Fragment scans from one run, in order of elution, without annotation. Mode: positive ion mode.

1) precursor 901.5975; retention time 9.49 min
> [87.0449:11.4]
> [117.0899:10.8]
> [175.1319:7.8]
> [233.1749:4.0]
> [621.4169:5.2]
> [878.5941:11.2]
> [879.0985:9.1]
> [899.1227:26.5]
> [899.6230:32.6]
> [901.5999:100.0]

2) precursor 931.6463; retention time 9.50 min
> [505.3359:2.0]
> [563.3772:2.8]
> [621.4139:2.8]
> [737.5034:1.8]
> [853.5820:2.2]
> [928.1667:1.8]
> [928.6630:3.9]
> [929.1684:19.0]
> [929.6702:19.6]
> [931.6466:100.0]

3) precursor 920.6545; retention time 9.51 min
> [117.0905:96.8]
> [175.1323:100.0]
> [233.1739:50.8]
> [244.1689:66.9]
> [273.1849:63.1]
> [302.2066:42.2]
> [679.4579:37.9]
> [916.6227:68.3]
> [917.1276:92.4]
> [917.6289:50.4]

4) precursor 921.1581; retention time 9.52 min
> [117.0900:100.0]
> [175.1329:74.4]
> [215.1451:40.4]
> [244.1642:43.2]
> [302.2078:38.2]
> [505.3372:38.9]
> [563.3760:39.3]
> [679.4609:43.5]
> [789.9901:49.9]
> [917.1246:69.3]

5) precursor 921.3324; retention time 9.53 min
> [101.1153:51.8]
> [117.1122:100.0]
> [175.1664:84.5]
> [215.1869:49.8]
> [233.2194:69.0]
> [244.2119:81.7]
> [273.2390:90.1]
> [302.2651:73.1]
> [917.2974:84.8]
> [917.8016:56.6]

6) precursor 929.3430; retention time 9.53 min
> [117.1130:20.3]
> [447.3757:16.1]
> [563.4833:15.7]
> [621.5332:20.5]
> [679.5919:17.6]
> [737.6447:19.2]
> [795.6934:17.4]
> [853.7466:14.6]
> [926.8633:13.7]
> [929.3438:100.0]

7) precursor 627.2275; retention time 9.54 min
> [117.1132:80.3]
> [186.1589:78.4]
> [215.1851:59.8]
> [247.8773:60.4]
> [267.2281:100.0]
> [438.3685:73.2]
> [447.3790:87.2]
> [505.4311:80.6]
> [563.4852:60.6]
> [625.6156:62.8]

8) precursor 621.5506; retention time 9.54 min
> [81.0464:66.6]
> [117.1135:100.0]
> [175.1657:74.4]
> [233.2189:71.5]
> [247.8783:61.9]
> [389.3236:67.8]
> [438.3735:60.0]
> [447.3765:57.4]
> [619.4823:82.6]
> [619.5435:60.0]

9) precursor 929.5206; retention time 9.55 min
> [117.1364:9.4]
> [447.4601:10.2]
> [505.5264:12.0]
> [563.5913:12.4]
> [621.6577:11.8]
> [679.7224:14.0]
> [737.7828:18.2]
> [795.8436:10.6]
> [853.9102:10.9]
> [929.5197:100.0]

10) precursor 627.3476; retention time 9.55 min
> [99.1190:70.9]
> [117.1346:63.8]
> [186.1954:82.0]
> [248.2606:84.0]
> [267.2805:61.3]
> [389.3948:62.5]
> [447.4629:96.4]
> [563.5908:64.8]
> [621.6519:79.5]
> [625.7359:100.0]

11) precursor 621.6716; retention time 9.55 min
> [81.0620:75.2]
> [117.1352:100.0]
> [175.1999:95.1]
> [247.9261:97.9]
> [267.2775:71.0]
> [273.2877:60.8]
> [447.4660:59.9]
> [505.5274:55.2]
> [619.6058:96.5]
> [619.6782:80.9]

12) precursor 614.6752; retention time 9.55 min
> [87.0776:75.7]
> [108.1271:90.7]
> [117.1337:100.0]
> [137.1587:38.5]
> [166.1909:63.7]
> [175.1984:72.8]
> [186.1960:42.2]
> [389.4016:35.8]
> [447.4624:34.7]
> [611.6239:41.5]

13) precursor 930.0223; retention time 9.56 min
> [117.1354:12.1]
> [175.2000:10.7]
> [447.4608:12.1]
> [563.5896:11.6]
> [621.6572:14.8]
> [679.7205:13.9]
> [737.7828:13.0]
> [795.8435:13.3]
> [927.0479:9.2]
> [930.0247:100.0]

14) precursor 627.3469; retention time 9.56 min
> [81.0618:60.8]
> [99.1168:61.8]
> [117.1342:76.8]
> [247.9258:100.0]
> [267.2804:74.7]
> [380.3886:62.5]
> [447.4621:85.7]
> [505.5285:61.4]
> [621.6549:62.6]
> [625.7354:84.0]

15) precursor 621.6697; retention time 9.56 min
> [99.1182:46.7]
> [117.1353:92.9]
> [186.1932:75.7]
> [247.9251:57.5]
> [389.3971:52.1]
> [409.4236:47.7]
> [447.4592:82.8]
> [505.5230:53.5]
> [618.9758:57.6]
> [619.6039:100.0]

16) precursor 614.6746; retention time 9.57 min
> [99.1190:53.8]
> [108.1266:100.0]
> [117.1348:87.8]
> [137.1593:61.2]
> [175.1999:44.9]
> [186.1949:39.4]
> [195.8777:45.6]
> [215.2274:58.7]
> [233.2641:60.4]
> [244.2615:42.7]

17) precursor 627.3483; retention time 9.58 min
> [81.0616:54.5]
> [99.1176:51.2]
> [117.1363:72.7]
> [175.2007:62.3]
> [247.9276:65.2]
> [267.2790:100.0]
> [302.3250:52.5]
> [447.4610:86.2]
> [621.6561:76.4]
> [625.7390:87.3]

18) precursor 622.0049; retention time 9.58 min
> [81.0624:42.5]
> [117.1349:68.6]
> [175.1993:54.4]
> [247.9239:41.9]
> [389.4006:64.7]
> [409.4242:59.3]
> [438.4547:63.1]
> [447.4612:100.0]
> [505.5276:54.0]
> [619.6018:60.1]

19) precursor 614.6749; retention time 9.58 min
> [101.1336:44.8]
> [108.1263:100.0]
> [117.1349:85.8]
> [137.1601:67.4]
> [157.1790:43.8]
> [166.1903:55.0]
> [175.2000:69.1]
> [215.2272:49.9]
> [233.2645:49.7]
> [563.5807:36.1]

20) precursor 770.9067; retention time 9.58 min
> [87.0776:16.6]
> [115.1199:30.5]
> [117.1350:33.1]
> [175.1991:20.0]
> [572.7559:41.8]
> [590.7712:50.7]
> [591.7692:23.4]
> [752.8879:100.0]
> [753.8945:28.9]
> [767.8799:22.0]

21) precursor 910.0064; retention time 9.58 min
> [87.0765:32.6]
> [108.1279:35.9]
> [115.1202:28.5]
> [117.1352:67.2]
> [137.1575:26.0]
> [175.1993:100.0]
> [204.2294:34.1]
> [233.2636:82.3]
> [262.2919:32.2]
> [291.3260:25.9]

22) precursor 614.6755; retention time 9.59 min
> [87.0777:48.3]
> [108.1267:100.0]
> [115.1183:41.0]
> [117.1347:81.1]
> [137.1590:70.7]
> [175.1999:51.8]
> [186.1944:40.7]
> [195.2231:57.4]
> [215.2334:42.7]
> [447.4630:43.8]

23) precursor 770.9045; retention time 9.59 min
> [115.1200:21.3]
> [117.1352:51.2]
> [175.1985:31.0]
> [233.2631:65.2]
> [572.7554:35.4]
> [573.7510:21.8]
> [590.7763:38.5]
> [591.7784:59.8]
> [752.8896:100.0]
> [753.8933:75.9]

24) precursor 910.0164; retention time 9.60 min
> [87.0762:41.8]
> [99.1181:55.6]
> [101.1348:32.8]
> [108.1255:28.5]
> [115.1186:71.1]
> [117.1349:100.0]
> [157.1802:43.7]
> [175.1992:75.9]
> [233.2647:80.3]
> [291.3251:45.0]

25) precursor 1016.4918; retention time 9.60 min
> [930.5628:3.3]
> [930.9806:3.7]
> [932.0015:88.3]
> [932.4133:4.3]
> [932.5006:100.0]
> [933.0049:70.5]
> [933.5057:28.8]
> [934.0009:11.4]
> [1012.0587:3.9]
> [1012.5546:3.8]

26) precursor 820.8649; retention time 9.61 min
> [115.1187:10.2]
> [117.1353:10.4]
> [175.1975:8.0]
> [764.4832:19.9]
> [764.8243:31.2]
> [765.1561:13.1]
> [816.3627:8.7]
> [818.3888:22.6]
> [818.8924:32.3]
> [820.8686:100.0]

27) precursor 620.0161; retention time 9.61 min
> [81.0623:98.9]
> [99.1173:65.7]
> [175.1970:82.9]
> [247.9239:99.2]
> [389.4026:67.0]
> [409.4219:76.5]
> [438.4539:68.8]
> [447.4636:100.0]
> [467.4917:86.0]
> [505.5221:76.3]

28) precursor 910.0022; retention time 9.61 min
> [99.1167:25.5]
> [101.1357:24.8]
> [108.1272:27.9]
> [115.1205:32.9]
> [117.1358:100.0]
> [157.1813:25.7]
> [175.1996:37.4]
> [233.2626:70.6]
> [291.3256:31.4]
> [349.3952:37.3]

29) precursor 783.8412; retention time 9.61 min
> [87.0763:22.2]
> [99.1177:7.3]
> [313.3197:8.1]
> [445.4048:9.2]
> [737.7818:10.9]
> [780.8319:8.2]
> [781.5016:23.5]
> [781.8420:16.9]
> [782.1835:15.8]
> [783.8339:100.0]

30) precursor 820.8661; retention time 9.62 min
> [117.1364:11.7]
> [157.1826:9.1]
> [233.2574:8.9]
> [264.2844:9.0]
> [764.4796:14.7]
> [764.8193:17.7]
> [765.1531:18.4]
> [818.3886:18.2]
> [818.8891:30.2]
> [820.8697:100.0]

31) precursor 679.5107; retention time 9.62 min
> [337.2320:50.9]
> [338.2358:5.3]
> [339.2382:2.0]
> [365.2747:100.0]
> [366.2794:21.6]
> [629.3336:1.7]
> [663.6819:2.7]
> [677.6663:18.2]
> [677.7620:4.3]
> [677.7957:4.5]

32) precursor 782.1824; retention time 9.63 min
> [99.1167:30.1]
> [117.1366:29.8]
> [157.1829:45.5]
> [215.2226:21.9]
> [467.4868:26.3]
> [679.7100:31.7]
> [779.8186:41.4]
> [779.9416:24.1]
> [780.1730:24.1]
> [782.1907:100.0]

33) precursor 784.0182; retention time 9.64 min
> [87.0597:10.4]
> [233.2224:8.1]
> [287.2499:8.4]
> [737.6357:7.6]
> [780.6552:8.0]
> [781.3571:11.5]
> [781.6931:18.9]
> [782.0367:22.1]
> [782.3719:25.6]
> [784.0231:100.0]

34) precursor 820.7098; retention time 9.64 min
> [99.0971:12.2]
> [157.1534:14.6]
> [337.1645:10.5]
> [764.3391:16.2]
> [764.6678:20.8]
> [765.0042:18.2]
> [816.7200:11.9]
> [818.2336:25.3]
> [818.7355:34.5]
> [820.7109:100.0]

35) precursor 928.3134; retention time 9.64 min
> [117.1122:81.0]
> [447.3802:78.9]
> [563.4846:44.6]
> [621.5331:66.8]
> [679.5885:100.0]
> [737.6412:81.6]
> [795.6980:50.7]
> [853.7455:42.5]
> [907.7940:42.7]
> [928.3218:79.8]

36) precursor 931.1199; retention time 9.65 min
> [447.2968:8.2]
> [505.3370:9.8]
> [563.3726:8.6]
> [679.4594:11.1]
> [737.4998:10.9]
> [907.6135:8.2]
> [928.1472:27.7]
> [928.6423:18.3]
> [929.1642:83.9]
> [931.1215:100.0]

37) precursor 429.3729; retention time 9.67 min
> [163.1157:10.9]
> [165.0906:47.1]
> [166.0938:9.3]
> [175.1100:8.7]
> [191.1050:13.1]
> [205.1219:17.2]
> [275.2005:8.5]
> [289.2145:8.4]
> [427.2947:37.0]
> [429.3752:100.0]

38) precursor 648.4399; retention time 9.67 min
> [175.1363:3.0]
> [233.1745:3.2]
> [273.1870:2.7]
> [337.1042:100.0]
> [338.1065:14.5]
> [339.1073:2.6]
> [447.2896:3.6]
> [645.5074:3.4]
> [646.4329:3.7]
> [648.4459:37.2]

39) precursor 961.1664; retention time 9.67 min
> [117.0879:6.7]
> [157.1252:4.0]
> [792.6011:7.5]
> [931.6447:4.1]
> [957.6749:10.7]
> [958.1923:15.9]
> [958.6896:19.0]
> [959.1943:11.8]
> [959.6606:29.5]
> [961.1661:100.0]

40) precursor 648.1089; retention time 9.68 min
> [81.0314:4.5]
> [117.0911:6.7]
> [337.1052:100.0]
> [338.1070:16.3]
> [361.2304:3.7]
> [447.2962:3.8]
> [621.4190:3.3]
> [628.2449:4.7]
> [646.4435:4.9]
> [648.1057:66.7]

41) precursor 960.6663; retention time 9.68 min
> [117.0919:4.7]
> [175.1318:5.0]
> [233.1790:4.0]
> [621.4169:4.9]
> [795.5402:4.9]
> [853.5992:3.6]
> [957.6750:9.6]
> [958.1893:13.8]
> [958.6866:19.1]
> [960.6705:100.0]

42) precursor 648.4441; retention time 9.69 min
> [81.0310:5.5]
> [117.0905:4.9]
> [175.1304:5.1]
> [186.1231:5.2]
> [215.1432:4.0]
> [273.1865:3.8]
> [337.1048:84.8]
> [338.1083:13.3]
> [646.7924:4.0]
> [648.4426:100.0]

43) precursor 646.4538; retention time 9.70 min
> [81.0303:13.4]
> [99.0812:15.1]
> [117.0904:16.9]
> [267.1788:10.4]
> [337.1060:100.0]
> [409.2659:11.6]
> [447.2936:11.1]
> [563.3757:13.5]
> [621.4252:10.2]
> [643.4903:10.4]

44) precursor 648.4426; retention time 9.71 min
> [81.0311:3.3]
> [117.0907:5.9]
> [175.1323:2.6]
> [186.1231:3.5]
> [247.8305:6.9]
> [267.1762:4.9]
> [337.1046:68.8]
> [338.1092:7.8]
> [646.1108:2.8]
> [648.4416:100.0]

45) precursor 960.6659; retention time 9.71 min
> [117.0895:3.2]
> [389.2480:2.4]
> [563.3683:3.5]
> [621.4149:3.7]
> [679.4595:3.4]
> [737.5012:2.5]
> [957.6763:3.0]
> [958.1863:13.1]
> [958.6878:14.9]
> [960.6656:100.0]

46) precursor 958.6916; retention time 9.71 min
> [99.0785:17.4]
> [117.0912:17.4]
> [233.1734:16.3]
> [505.3324:18.4]
> [621.4136:20.9]
> [737.4998:16.3]
> [795.5450:19.3]
> [911.6384:16.6]
> [956.7010:16.8]
> [958.6976:100.0]

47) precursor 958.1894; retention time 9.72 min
> [117.0904:35.4]
> [175.1318:21.4]
> [389.2470:19.3]
> [447.2958:20.1]
> [505.3332:19.4]
> [563.3707:30.5]
> [621.4147:34.5]
> [679.4587:26.1]
> [853.5865:27.6]
> [958.1899:100.0]

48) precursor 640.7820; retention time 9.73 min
> [99.0794:53.0]
> [117.0903:56.2]
> [247.8330:47.8]
> [325.2042:81.1]
> [337.1063:63.2]
> [389.2552:49.2]
> [447.2944:41.4]
> [638.0961:100.0]
> [638.4284:95.9]
> [638.7556:63.5]

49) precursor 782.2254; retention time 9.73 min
> [87.0433:47.6]
> [101.0956:27.2]
> [233.1763:27.4]
> [438.2874:31.3]
> [447.2993:30.9]
> [525.3563:29.6]
> [737.5040:41.5]
> [779.4992:35.6]
> [779.5739:26.7]
> [782.2220:100.0]

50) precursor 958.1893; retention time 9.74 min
> [117.0899:14.7]
> [505.3372:20.2]
> [563.3784:25.3]
> [621.4153:24.7]
> [679.4537:21.5]
> [737.5024:19.2]
> [795.5453:15.7]
> [853.5838:13.4]
> [955.7134:14.7]
> [958.1884:100.0]

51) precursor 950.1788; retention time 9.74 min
> [117.0918:45.6]
> [175.1330:66.8]
> [215.1449:28.9]
> [233.1738:32.4]
> [244.1664:41.5]
> [795.5408:32.5]
> [945.6382:43.8]
> [946.1502:100.0]
> [946.6530:80.5]
> [947.1526:35.2]

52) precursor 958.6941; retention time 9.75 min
> [175.1346:8.1]
> [331.2097:7.7]
> [505.3298:10.6]
> [563.3778:10.2]
> [621.4216:8.5]
> [679.4573:9.4]
> [737.4980:12.1]
> [795.5506:11.9]
> [853.5844:8.4]
> [958.6915:100.0]

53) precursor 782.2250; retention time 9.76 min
> [87.0427:45.6]
> [175.1314:47.6]
> [438.2973:28.6]
> [447.2951:32.5]
> [525.3561:26.8]
> [679.4502:27.4]
> [737.5121:30.3]
> [779.5139:27.9]
> [780.5748:39.1]
> [782.2245:100.0]

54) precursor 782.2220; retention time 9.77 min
> [87.0436:45.5]
> [157.1251:42.2]
> [175.1324:42.1]
> [325.2224:30.0]
> [380.2427:33.1]
> [496.3317:38.7]
> [679.4577:36.4]
> [737.5103:33.9]
> [780.5627:41.9]
> [782.2242:100.0]

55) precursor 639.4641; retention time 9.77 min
> [81.0321:74.4]
> [87.0443:69.6]
> [117.0907:78.4]
> [215.1456:56.0]
> [247.8287:100.0]
> [248.1666:72.2]
> [409.2644:86.6]
> [438.2877:66.4]
> [447.2919:63.0]
> [505.3347:63.8]

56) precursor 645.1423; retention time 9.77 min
> [117.0906:100.0]
> [175.1334:98.9]
> [186.1248:95.1]
> [247.8307:77.8]
> [267.1784:83.1]
> [389.2482:79.7]
> [447.2932:96.3]
> [505.3343:80.6]
> [563.3765:90.8]
> [621.4261:70.4]

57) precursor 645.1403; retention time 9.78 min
> [117.0914:94.9]
> [215.1460:55.7]
> [267.1791:100.0]
> [389.2497:70.5]
> [409.2675:55.1]
> [447.2946:77.8]
> [496.3310:53.3]
> [505.3339:90.0]
> [563.3784:64.1]
> [621.4214:70.3]

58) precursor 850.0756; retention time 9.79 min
> [365.1377:13.1]
> [805.5214:13.2]
> [827.0611:12.0]
> [845.5984:9.9]
> [847.0937:24.5]
> [847.2498:11.0]
> [847.6042:31.6]
> [847.6600:10.4]
> [848.1090:10.4]
> [850.0763:100.0]

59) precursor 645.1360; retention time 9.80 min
> [117.0901:74.3]
> [247.8292:90.6]
> [267.1789:85.2]
> [325.2206:63.9]
> [380.2491:67.5]
> [389.2502:78.7]
> [447.2899:87.0]
> [467.3095:71.0]
> [505.3336:76.6]
> [621.4217:100.0]

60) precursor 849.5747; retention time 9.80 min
> [99.0817:6.2]
> [157.1215:6.7]
> [679.5415:6.6]
> [826.5652:10.1]
> [827.5836:6.3]
> [845.5872:14.4]
> [846.5891:6.7]
> [847.0972:17.1]
> [847.5982:28.6]
> [849.5784:100.0]

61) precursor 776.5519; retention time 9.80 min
> [87.0450:72.3]
> [99.0818:82.6]
> [117.0914:100.0]
> [175.1327:74.9]
> [409.2682:75.8]
> [447.2880:75.5]
> [467.3088:70.9]
> [525.3471:71.6]
> [583.3956:66.5]
> [737.4968:93.8]

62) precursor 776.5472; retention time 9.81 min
> [87.0444:72.6]
> [99.0812:94.5]
> [117.0902:100.0]
> [175.1333:73.9]
> [233.1723:83.9]
> [305.8732:65.8]
> [380.2505:66.5]
> [438.2832:68.8]
> [525.3497:73.4]
> [554.3721:60.5]

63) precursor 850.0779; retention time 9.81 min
> [157.1252:8.0]
> [175.1366:8.1]
> [679.5306:7.5]
> [826.5738:9.6]
> [846.9242:7.2]
> [847.1013:35.6]
> [847.2432:7.7]
> [847.5888:22.8]
> [848.0906:13.1]
> [850.0720:100.0]

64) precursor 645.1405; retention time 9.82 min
> [99.0809:86.5]
> [186.1236:66.2]
> [247.8294:79.7]
> [273.1876:65.3]
> [305.8685:69.3]
> [389.2507:77.1]
> [409.2701:71.9]
> [447.2938:97.6]
> [563.3754:74.2]
> [621.4177:100.0]

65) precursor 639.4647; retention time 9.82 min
> [117.0895:50.7]
> [247.8297:100.0]
> [273.1873:50.5]
> [351.2279:47.1]
> [389.2497:57.9]
> [409.2624:48.2]
> [438.2905:48.2]
> [447.2964:70.8]
> [467.3091:56.1]
> [505.3336:54.0]

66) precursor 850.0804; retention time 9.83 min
> [157.1203:13.9]
> [313.2013:11.9]
> [679.5286:13.1]
> [826.5815:10.5]
> [827.0690:9.8]
> [845.5673:8.4]
> [847.0985:35.5]
> [847.6216:33.9]
> [848.1006:8.3]
> [850.0769:100.0]

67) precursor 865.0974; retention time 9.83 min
> [99.0792:19.5]
> [841.9106:15.2]
> [860.9276:16.3]
> [861.2442:25.3]
> [861.5784:16.5]
> [862.1220:31.3]
> [862.6280:20.1]
> [863.1269:18.0]
> [863.5782:52.4]
> [865.1010:100.0]

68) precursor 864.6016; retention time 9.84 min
> [255.2284:22.0]
> [786.0295:12.2]
> [860.5811:39.2]
> [860.8702:16.8]
> [860.9125:26.2]
> [861.2620:19.3]
> [861.7308:14.2]
> [862.1216:18.9]
> [862.6257:29.1]
> [864.6022:100.0]

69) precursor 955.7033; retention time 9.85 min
> [87.0442:45.6]
> [447.2888:58.3]
> [505.3349:65.9]
> [563.3779:100.0]
> [621.4124:82.1]
> [679.4619:83.5]
> [737.4966:88.7]
> [795.5436:63.6]
> [853.5837:61.4]
> [937.1414:44.5]

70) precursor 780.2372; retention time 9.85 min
> [117.0889:91.3]
> [186.1226:62.6]
> [409.2680:59.9]
> [438.2888:100.0]
> [467.3143:72.8]
> [496.3297:65.1]
> [525.3519:75.9]
> [525.8571:59.0]
> [554.3784:60.5]
> [737.5067:60.7]

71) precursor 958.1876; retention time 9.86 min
> [87.0444:11.7]
> [505.3340:8.4]
> [621.4194:8.9]
> [679.4675:14.6]
> [737.5060:12.0]
> [795.5449:12.0]
> [853.5928:10.2]
> [937.1370:8.7]
> [955.7073:11.2]
> [958.1872:100.0]

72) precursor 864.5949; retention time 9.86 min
> [841.5803:9.7]
> [860.2518:21.3]
> [860.5739:22.4]
> [860.9309:27.2]
> [861.2408:11.1]
> [861.5909:7.1]
> [861.6671:6.7]
> [862.1248:21.0]
> [862.6263:25.3]
> [864.5936:100.0]

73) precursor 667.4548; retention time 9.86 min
> [87.0426:15.9]
> [325.2004:20.2]
> [365.1365:44.5]
> [385.2340:21.6]
> [647.6541:21.6]
> [648.1125:14.3]
> [664.4742:25.5]
> [665.1370:18.0]
> [665.5036:19.8]
> [667.4520:100.0]

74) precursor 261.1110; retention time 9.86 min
> [90.9707:4.6]
> [134.9809:4.2]
> [135.1170:3.4]
> [192.8719:2.8]
> [208.8952:4.6]
> [214.8771:2.5]
> [238.8777:3.9]
> [243.8786:3.6]
> [256.8949:2.5]
> [261.1137:100.0]

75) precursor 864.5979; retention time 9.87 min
> [99.0801:10.3]
> [157.1201:15.3]
> [175.1337:10.6]
> [860.5851:38.3]
> [860.9163:41.1]
> [861.2507:22.4]
> [861.5978:14.5]
> [862.1180:18.2]
> [862.6185:26.0]
> [864.6008:100.0]

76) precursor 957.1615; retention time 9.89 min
> [87.0436:35.4]
> [447.2959:41.3]
> [563.3784:50.7]
> [679.4639:44.1]
> [737.5056:43.1]
> [795.5433:38.0]
> [853.5841:38.1]
> [936.6466:35.4]
> [937.1411:51.6]
> [957.1678:100.0]

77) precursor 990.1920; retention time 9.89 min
> [960.6490:12.9]
> [961.1808:15.3]
> [986.1852:12.3]
> [986.7194:11.0]
> [987.2146:17.8]
> [987.6543:11.2]
> [987.7178:21.8]
> [988.2068:10.2]
> [988.6735:79.6]
> [990.1902:100.0]

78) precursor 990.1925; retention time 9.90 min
> [447.2936:4.0]
> [679.4456:3.4]
> [960.6559:5.0]
> [961.1756:3.9]
> [961.6543:3.3]
> [987.2112:9.9]
> [987.7072:7.1]
> [988.2158:6.3]
> [988.6809:32.9]
> [990.1899:100.0]

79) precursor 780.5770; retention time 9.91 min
> [117.0901:66.8]
> [175.1325:50.9]
> [389.2533:48.9]
> [409.7664:48.3]
> [438.2908:59.6]
> [447.2929:49.9]
> [467.3109:100.0]
> [496.3297:52.2]
> [496.8306:47.5]
> [505.3360:51.1]

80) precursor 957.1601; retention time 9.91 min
> [87.0444:83.3]
> [505.3360:40.1]
> [621.4144:44.6]
> [679.4628:46.0]
> [737.5003:54.6]
> [795.5359:38.2]
> [936.6425:44.0]
> [937.1367:40.9]
> [937.6414:29.2]
> [957.1662:100.0]

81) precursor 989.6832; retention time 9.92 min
> [563.3766:4.1]
> [737.5034:4.6]
> [960.1486:3.5]
> [960.6603:8.0]
> [961.1527:5.3]
> [986.1890:3.7]
> [986.7084:10.4]
> [987.2040:15.3]
> [987.7181:16.0]
> [989.6851:100.0]

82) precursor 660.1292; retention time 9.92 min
> [117.0906:26.7]
> [331.2262:21.5]
> [438.2910:22.9]
> [656.7693:28.2]
> [657.1031:22.7]
> [657.4290:76.0]
> [657.5063:40.6]
> [657.7729:100.0]
> [658.1051:99.6]
> [658.4363:33.9]

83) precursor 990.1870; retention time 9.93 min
> [117.0892:4.1]
> [447.2912:3.6]
> [679.4802:2.9]
> [986.6949:4.5]
> [987.2048:9.8]
> [987.7078:13.8]
> [988.2120:12.5]
> [988.5389:2.6]
> [988.6841:29.7]
> [990.1913:100.0]

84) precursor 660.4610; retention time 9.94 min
> [99.0837:20.4]
> [117.0897:40.0]
> [409.2560:24.9]
> [438.2815:21.7]
> [505.3346:21.3]
> [561.3647:20.6]
> [657.4402:100.0]
> [657.7716:98.7]
> [658.1046:57.8]
> [658.4564:36.5]

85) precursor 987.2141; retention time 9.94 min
> [99.0827:19.8]
> [117.0907:22.1]
> [447.2895:21.8]
> [505.3309:18.3]
> [563.3809:19.8]
> [621.4191:27.7]
> [737.4981:20.0]
> [795.5396:35.3]
> [854.5829:20.0]
> [987.2041:100.0]

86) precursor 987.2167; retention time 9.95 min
> [117.0892:20.9]
> [389.2479:25.3]
> [447.2940:20.3]
> [505.3297:20.9]
> [621.4279:33.4]
> [679.4612:17.1]
> [737.5002:28.4]
> [738.5129:19.5]
> [853.5882:29.8]
> [987.2097:100.0]

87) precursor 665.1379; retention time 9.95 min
> [87.0435:50.4]
> [99.0792:67.0]
> [117.0900:90.7]
> [175.1339:71.3]
> [267.1790:100.0]
> [305.8727:62.2]
> [438.2870:55.9]
> [447.2935:75.6]
> [563.3792:52.1]
> [663.4659:70.3]

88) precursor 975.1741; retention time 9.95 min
> [87.0445:10.6]
> [99.0773:11.8]
> [117.0922:21.8]
> [175.1322:13.7]
> [389.2709:11.6]
> [737.4986:16.6]
> [951.6575:11.6]
> [972.1836:17.3]
> [972.6912:21.4]
> [975.1623:100.0]

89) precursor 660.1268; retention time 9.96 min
> [81.0321:28.9]
> [99.0801:33.0]
> [117.0913:44.5]
> [247.8296:33.0]
> [447.2930:30.2]
> [505.3348:27.7]
> [657.4417:84.0]
> [657.7746:100.0]
> [658.1066:35.2]
> [658.4432:31.7]

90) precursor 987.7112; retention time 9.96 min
> [87.0443:16.9]
> [563.3831:21.8]
> [621.4081:14.9]
> [737.5076:13.3]
> [795.5457:14.7]
> [854.5793:16.8]
> [984.7203:17.2]
> [985.7435:15.1]
> [986.1790:16.9]
> [987.7147:100.0]

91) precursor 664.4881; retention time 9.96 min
> [81.0315:59.2]
> [99.0799:86.8]
> [117.0908:72.7]
> [175.1326:63.0]
> [244.1672:70.2]
> [380.2445:77.1]
> [389.2539:81.5]
> [447.2911:100.0]
> [563.3735:78.4]
> [621.4197:68.7]

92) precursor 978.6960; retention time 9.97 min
> [101.0969:13.5]
> [117.0913:20.2]
> [175.1323:16.7]
> [360.2519:12.1]
> [737.5076:10.5]
> [974.6646:63.2]
> [975.1705:100.0]
> [975.6747:50.7]
> [976.1713:30.0]
> [976.6715:16.1]

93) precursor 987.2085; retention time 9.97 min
> [87.0448:10.9]
> [447.2910:8.2]
> [621.4185:11.4]
> [679.4550:12.1]
> [737.5071:12.6]
> [738.5040:7.7]
> [853.5829:9.0]
> [911.6364:11.1]
> [984.7247:12.3]
> [987.2151:100.0]

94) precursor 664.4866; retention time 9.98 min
> [81.0315:53.2]
> [99.0807:66.7]
> [101.0973:52.1]
> [117.0903:95.3]
> [267.1793:100.0]
> [305.8716:57.3]
> [447.2924:72.7]
> [505.3329:61.2]
> [563.3813:56.1]
> [621.4177:77.7]

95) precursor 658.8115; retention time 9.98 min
> [81.0311:76.2]
> [99.0806:94.2]
> [117.0886:74.5]
> [247.8297:75.8]
> [351.2285:57.7]
> [389.2527:100.0]
> [409.2615:55.9]
> [438.2914:61.7]
> [496.8384:65.2]
> [505.3358:58.1]

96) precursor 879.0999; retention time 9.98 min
> [99.0803:11.8]
> [157.1173:5.8]
> [371.2396:5.8]
> [554.3768:5.8]
> [855.5915:8.2]
> [856.0941:6.4]
> [856.6008:7.9]
> [876.1185:25.1]
> [876.6313:13.6]
> [879.1006:100.0]

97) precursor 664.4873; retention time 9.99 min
> [117.0907:100.0]
> [175.1315:55.9]
> [215.1464:72.8]
> [247.8313:74.8]
> [267.1796:74.5]
> [305.8688:55.5]
> [325.2209:57.0]
> [389.2512:55.0]
> [505.3328:59.1]
> [621.4193:49.6]

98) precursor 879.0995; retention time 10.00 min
> [855.5869:12.0]
> [856.1066:17.5]
> [856.5914:11.2]
> [875.5891:12.1]
> [875.6473:8.1]
> [876.1175:25.4]
> [876.4872:8.1]
> [876.6294:38.5]
> [877.1100:16.4]
> [879.0989:100.0]

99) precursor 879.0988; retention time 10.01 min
> [186.1260:6.5]
> [337.1200:6.7]
> [856.0961:8.4]
> [876.1235:19.4]
> [876.6268:30.1]
> [876.7463:9.3]
> [876.9239:6.6]
> [877.1208:15.4]
> [877.5247:5.4]
> [879.0938:100.0]

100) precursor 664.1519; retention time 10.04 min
> [81.0312:48.9]
> [117.0911:89.0]
> [186.1241:52.3]
> [267.1774:70.7]
> [380.2453:52.1]
> [409.2646:56.5]
> [438.2869:59.4]
> [447.2928:100.0]
> [505.3333:55.3]
> [621.4224:56.3]

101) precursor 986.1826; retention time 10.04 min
> [447.2975:41.2]
> [505.3352:43.9]
> [563.3773:68.9]
> [621.4149:59.8]
> [679.4655:57.2]
> [737.5054:57.2]
> [795.5452:51.7]
> [853.5885:58.5]
> [911.6263:43.3]
> [986.1926:100.0]

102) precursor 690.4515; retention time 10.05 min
> [403.2460:15.7]
> [667.4507:77.4]
> [667.7943:100.0]
> [668.1293:57.6]
> [668.4641:30.1]
> [668.7930:14.6]
> [686.8054:34.1]
> [687.1375:13.3]
> [687.4975:20.3]
> [688.1414:16.7]

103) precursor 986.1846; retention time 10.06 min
> [87.0434:24.8]
> [117.0919:38.3]
> [505.3340:37.5]
> [563.3787:46.4]
> [621.4167:39.7]
> [679.4609:31.6]
> [737.5041:49.9]
> [795.5421:39.3]
> [853.5915:38.4]
> [986.1873:100.0]

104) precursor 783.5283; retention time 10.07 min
> [117.0925:3.6]
> [175.1336:3.3]
> [305.8726:3.3]
> [389.2574:3.8]
> [467.3082:3.9]
> [496.3314:3.9]
> [525.3500:5.2]
> [737.4973:3.2]
> [781.8865:17.5]
> [783.5388:100.0]

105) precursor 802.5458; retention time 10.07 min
> [87.0413:15.3]
> [783.5381:31.7]
> [783.8735:73.1]
> [784.1985:22.4]
> [784.5385:22.8]
> [799.6246:14.7]
> [800.5520:32.5]
> [800.6345:15.9]
> [800.9037:31.1]
> [802.5457:100.0]

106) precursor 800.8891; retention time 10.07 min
> [87.0420:53.2]
> [101.0932:43.3]
> [186.1220:45.6]
> [783.5361:74.9]
> [783.8723:55.6]
> [797.5436:60.8]
> [797.6479:48.5]
> [798.5684:50.9]
> [798.8924:58.5]
> [800.8787:100.0]

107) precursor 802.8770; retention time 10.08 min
> [87.0422:15.4]
> [487.3027:11.3]
> [783.5356:17.5]
> [783.8748:28.2]
> [784.2245:21.5]
> [799.5637:14.1]
> [800.5570:28.1]
> [800.8878:56.4]
> [801.2376:30.3]
> [802.8839:100.0]

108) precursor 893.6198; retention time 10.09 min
> [131.0345:7.1]
> [293.6995:8.1]
> [667.7993:9.0]
> [841.9150:12.8]
> [842.5814:8.2]
> [890.9485:8.6]
> [891.1409:21.5]
> [891.6311:11.3]
> [891.6730:9.0]
> [893.6195:100.0]

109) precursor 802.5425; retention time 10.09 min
> [87.0432:16.5]
> [783.5447:17.7]
> [783.8735:20.2]
> [784.2073:16.9]
> [784.5392:9.2]
> [799.6287:13.3]
> [799.9070:10.0]
> [800.5599:21.3]
> [800.8878:47.0]
> [802.5402:100.0]

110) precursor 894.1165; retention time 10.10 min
> [117.0911:9.0]
> [668.1218:9.0]
> [783.5316:10.6]
> [783.8816:12.3]
> [841.5975:16.6]
> [841.9147:15.4]
> [891.1381:11.8]
> [891.6490:15.1]
> [892.1513:20.9]
> [894.1215:100.0]

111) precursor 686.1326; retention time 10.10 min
> [117.0895:32.7]
> [337.1057:18.1]
> [389.2543:27.0]
> [667.4486:40.0]
> [667.7925:58.8]
> [668.1335:25.1]
> [683.4385:19.1]
> [683.5267:25.8]
> [684.4612:29.3]
> [686.1255:100.0]

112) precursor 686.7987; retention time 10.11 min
> [247.1698:7.1]
> [285.8574:8.4]
> [667.4481:33.6]
> [667.7882:31.5]
> [668.1272:25.3]
> [668.4628:16.8]
> [683.4489:10.5]
> [684.4632:15.9]
> [684.8159:8.9]
> [686.8003:100.0]

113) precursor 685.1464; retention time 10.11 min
> [81.0318:77.8]
> [186.1230:59.5]
> [331.2248:46.8]
> [365.1455:46.8]
> [471.3760:46.0]
> [667.4645:73.8]
> [667.7800:66.7]
> [679.4598:44.4]
> [683.5272:100.0]
> [685.1506:88.1]

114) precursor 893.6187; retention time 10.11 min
> [766.5147:5.9]
> [783.5356:6.3]
> [783.8543:8.0]
> [841.8997:7.7]
> [842.2554:11.4]
> [890.2307:6.2]
> [891.1503:26.9]
> [891.6287:21.9]
> [891.6873:10.4]
> [893.6173:100.0]

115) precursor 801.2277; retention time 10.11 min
> [87.0434:100.0]
> [409.2769:26.5]
> [784.2099:27.4]
> [795.5405:36.3]
> [797.6101:43.7]
> [798.8981:34.0]
> [799.2356:60.0]
> [799.5721:55.3]
> [799.6350:38.1]
> [801.2195:60.4]

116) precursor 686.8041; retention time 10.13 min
> [117.0901:9.2]
> [273.1806:6.4]
> [621.4142:7.7]
> [667.4550:8.2]
> [667.7906:19.0]
> [668.1309:9.4]
> [668.4595:7.6]
> [684.4875:10.0]
> [684.8043:12.0]
> [686.8055:100.0]

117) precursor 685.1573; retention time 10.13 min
> [99.0814:100.0]
> [115.0753:69.9]
> [117.0900:55.7]
> [389.2520:45.9]
> [466.3003:53.4]
> [667.4620:97.7]
> [667.7906:78.9]
> [679.4578:64.7]
> [683.4458:77.5]
> [683.5260:57.9]

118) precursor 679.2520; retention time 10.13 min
> [337.1058:48.2]
> [338.1097:12.4]
> [365.1367:100.0]
> [366.1389:22.7]
> [631.4023:3.4]
> [663.4541:2.6]
> [676.4473:3.1]
> [676.7955:7.0]
> [677.1248:11.4]
> [677.4102:18.3]

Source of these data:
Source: Homo sapiens
Mass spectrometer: maXis
Material: feces
Dataset: Danone fermentation study
Tags: fecal, fermentation, fermented foods
